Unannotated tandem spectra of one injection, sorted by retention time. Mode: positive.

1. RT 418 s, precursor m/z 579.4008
m/z 95.092, Int. 7
m/z 109.107, Int. 10
m/z 135.123, Int. 9
m/z 141.024, Int. 57
m/z 147.122, Int. 12
m/z 149.139, Int. 8
m/z 159.033, Int. 9
m/z 161.137, Int. 13
m/z 179.184, Int. 8
m/z 187.152, Int. 20
m/z 189.168, Int. 7
m/z 201.169, Int. 10
m/z 203.186, Int. 8
m/z 205.200, Int. 7
m/z 219.181, Int. 6
m/z 241.200, Int. 22
m/z 255.215, Int. 18
m/z 257.230, Int. 7
m/z 259.210, Int. 14
m/z 273.225, Int. 6
m/z 301.258, Int. 7
m/z 367.340, Int. 100
m/z 368.343, Int. 31
m/z 369.352, Int. 12
m/z 385.350, Int. 54
m/z 386.353, Int. 21
m/z 577.362, Int. 13
m/z 577.860, Int. 6

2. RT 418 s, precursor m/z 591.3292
m/z 124.082, Int. 2
m/z 180.107, Int. 37
m/z 181.110, Int. 4
m/z 299.143, Int. 5
m/z 301.159, Int. 100
m/z 302.162, Int. 20
m/z 303.174, Int. 18
m/z 304.176, Int. 3
m/z 466.236, Int. 21
m/z 467.239, Int. 6

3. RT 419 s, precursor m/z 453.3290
m/z 95.091, Int. 2
m/z 97.074, Int. 1
m/z 107.092, Int. 2
m/z 109.109, Int. 3
m/z 115.041, Int. 21
m/z 116.045, Int. 2
m/z 119.092, Int. 2
m/z 123.047, Int. 3
m/z 123.086, Int. 2
m/z 131.090, Int. 2
m/z 135.122, Int. 3
m/z 137.067, Int. 2
m/z 147.122, Int. 2
m/z 161.136, Int. 1
m/z 165.094, Int. 2
m/z 198.130, Int. 2
m/z 205.126, Int. 1
m/z 357.288, Int. 2
m/z 361.274, Int. 4
m/z 377.240, Int. 2
m/z 453.323, Int. 100

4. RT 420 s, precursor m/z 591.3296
m/z 180.107, Int. 34
m/z 181.111, Int. 4
m/z 214.053, Int. 6
m/z 299.142, Int. 4
m/z 301.159, Int. 100
m/z 302.161, Int. 21
m/z 303.174, Int. 17
m/z 304.178, Int. 3
m/z 466.238, Int. 17
m/z 467.240, Int. 7
m/z 588.333, Int. 4
m/z 589.333, Int. 3

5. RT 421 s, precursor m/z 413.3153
m/z 81.077, Int. 7
m/z 95.091, Int. 8
m/z 109.107, Int. 11
m/z 119.090, Int. 5
m/z 121.071, Int. 6
m/z 123.123, Int. 6
m/z 133.106, Int. 6
m/z 135.084, Int. 5
m/z 135.121, Int. 12
m/z 137.065, Int. 100
m/z 138.069, Int. 11
m/z 149.101, Int. 6
m/z 149.138, Int. 10
m/z 151.083, Int. 7
m/z 153.132, Int. 6
m/z 159.121, Int. 13
m/z 163.080, Int. 12
m/z 177.097, Int. 50
m/z 178.098, Int. 6
m/z 189.093, Int. 5
m/z 191.109, Int. 18
m/z 192.117, Int. 8
m/z 203.112, Int. 10
m/z 231.137, Int. 5
m/z 245.160, Int. 5

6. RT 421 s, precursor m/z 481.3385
m/z 104.115, Int. 14
m/z 124.081, Int. 9
m/z 149.103, Int. 19
m/z 165.096, Int. 27
m/z 175.152, Int. 9
m/z 184.080, Int. 18
m/z 187.044, Int. 48
m/z 224.097, Int. 68
m/z 240.102, Int. 14
m/z 293.272, Int. 11
m/z 317.251, Int. 100
m/z 318.254, Int. 30
m/z 319.256, Int. 9
m/z 425.337, Int. 10
m/z 479.278, Int. 15

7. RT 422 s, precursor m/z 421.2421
m/z 93.076, Int. 9
m/z 95.091, Int. 20
m/z 109.109, Int. 17
m/z 119.091, Int. 7
m/z 123.123, Int. 14
m/z 135.122, Int. 10
m/z 147.123, Int. 13
m/z 149.102, Int. 12
m/z 151.081, Int. 7
m/z 151.118, Int. 10
m/z 154.069, Int. 9
m/z 159.125, Int. 7
m/z 161.138, Int. 9
m/z 169.081, Int. 7
m/z 173.140, Int. 7
m/z 187.156, Int. 12
m/z 189.132, Int. 9
m/z 191.111, Int. 8
m/z 195.104, Int. 10
m/z 197.086, Int. 100
m/z 203.115, Int. 7
m/z 205.090, Int. 7
m/z 219.103, Int. 10
m/z 231.107, Int. 13
m/z 321.146, Int. 17
m/z 365.320, Int. 9
m/z 369.198, Int. 8
m/z 383.338, Int. 11

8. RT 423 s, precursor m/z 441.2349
m/z 95.094, Int. 4
m/z 107.092, Int. 5
m/z 109.108, Int. 4
m/z 119.092, Int. 4
m/z 121.108, Int. 4
m/z 131.092, Int. 4
m/z 133.110, Int. 5
m/z 135.122, Int. 4
m/z 145.110, Int. 5
m/z 149.102, Int. 31
m/z 149.136, Int. 5
m/z 159.125, Int. 4
m/z 161.140, Int. 4
m/z 165.097, Int. 5
m/z 167.078, Int. 4
m/z 175.115, Int. 7
m/z 175.157, Int. 4
m/z 189.131, Int. 15
m/z 203.146, Int. 6
m/z 259.145, Int. 5
m/z 425.355, Int. 7
m/z 441.229, Int. 100

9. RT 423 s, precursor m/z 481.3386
m/z 104.115, Int. 1
m/z 125.006, Int. 1
m/z 149.102, Int. 5
m/z 150.105, Int. 1
m/z 165.095, Int. 1
m/z 177.096, Int. 1
m/z 187.044, Int. 2
m/z 224.095, Int. 5
m/z 231.147, Int. 2
m/z 293.273, Int. 1
m/z 315.235, Int. 1
m/z 317.250, Int. 7
m/z 348.221, Int. 1
m/z 479.266, Int. 1
m/z 479.314, Int. 2
m/z 481.332, Int. 100

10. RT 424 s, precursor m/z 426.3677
m/z 85.035, Int. 100
m/z 95.091, Int. 6
m/z 107.090, Int. 6
m/z 121.105, Int. 13
m/z 123.125, Int. 7
m/z 133.108, Int. 7
m/z 135.089, Int. 9
m/z 135.122, Int. 9
m/z 144.109, Int. 10
m/z 147.122, Int. 6
m/z 149.102, Int. 19
m/z 149.139, Int. 8
m/z 151.080, Int. 7
m/z 159.122, Int. 10
m/z 161.139, Int. 9
m/z 173.136, Int. 8
m/z 175.116, Int. 7
m/z 367.286, Int. 14
m/z 371.296, Int. 8

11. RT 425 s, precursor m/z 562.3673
m/z 95.090, Int. 6
m/z 103.081, Int. 13
m/z 115.078, Int. 10
m/z 117.098, Int. 21
m/z 131.075, Int. 77
m/z 132.080, Int. 13
m/z 133.091, Int. 8
m/z 149.099, Int. 6
m/z 149.139, Int. 8
m/z 159.122, Int. 6
m/z 175.138, Int. 11
m/z 189.117, Int. 10
m/z 201.100, Int. 13
m/z 223.129, Int. 7
m/z 230.121, Int. 25
m/z 253.203, Int. 8
m/z 259.146, Int. 9
m/z 353.249, Int. 12
m/z 371.263, Int. 9
m/z 526.344, Int. 100
m/z 526.844, Int. 71
m/z 527.348, Int. 14
m/z 527.852, Int. 10
m/z 543.330, Int. 7
m/z 559.287, Int. 7
m/z 560.369, Int. 6

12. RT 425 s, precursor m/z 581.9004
m/z 103.080, Int. 14
m/z 117.097, Int. 31
m/z 121.107, Int. 13
m/z 123.121, Int. 7
m/z 131.076, Int. 100
m/z 132.082, Int. 7
m/z 133.090, Int. 12
m/z 135.124, Int. 9
m/z 146.066, Int. 11
m/z 174.060, Int. 8
m/z 175.138, Int. 13
m/z 189.119, Int. 7
m/z 201.098, Int. 10
m/z 217.201, Int. 7
m/z 230.120, Int. 10
m/z 259.145, Int. 9
m/z 367.338, Int. 13
m/z 377.223, Int. 7
m/z 387.329, Int. 8
m/z 456.336, Int. 18
m/z 457.348, Int. 11
m/z 461.269, Int. 8
m/z 501.298, Int. 8
m/z 548.356, Int. 91
m/z 548.856, Int. 53
m/z 549.361, Int. 16
m/z 579.368, Int. 12
m/z 579.431, Int. 10

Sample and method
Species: Mus musculus
Mass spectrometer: impact
Preparation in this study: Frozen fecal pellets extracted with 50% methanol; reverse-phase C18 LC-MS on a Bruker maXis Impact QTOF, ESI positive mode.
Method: LC-MS C18 positive ESI, maXis Impact
Infection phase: post
Extract: 50% methanol
Material: feces
Latitude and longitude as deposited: 32.84 N, 117.26 W
Health: healthy
Time: day 35 post-infection
Treatment: uninfected control
Accession: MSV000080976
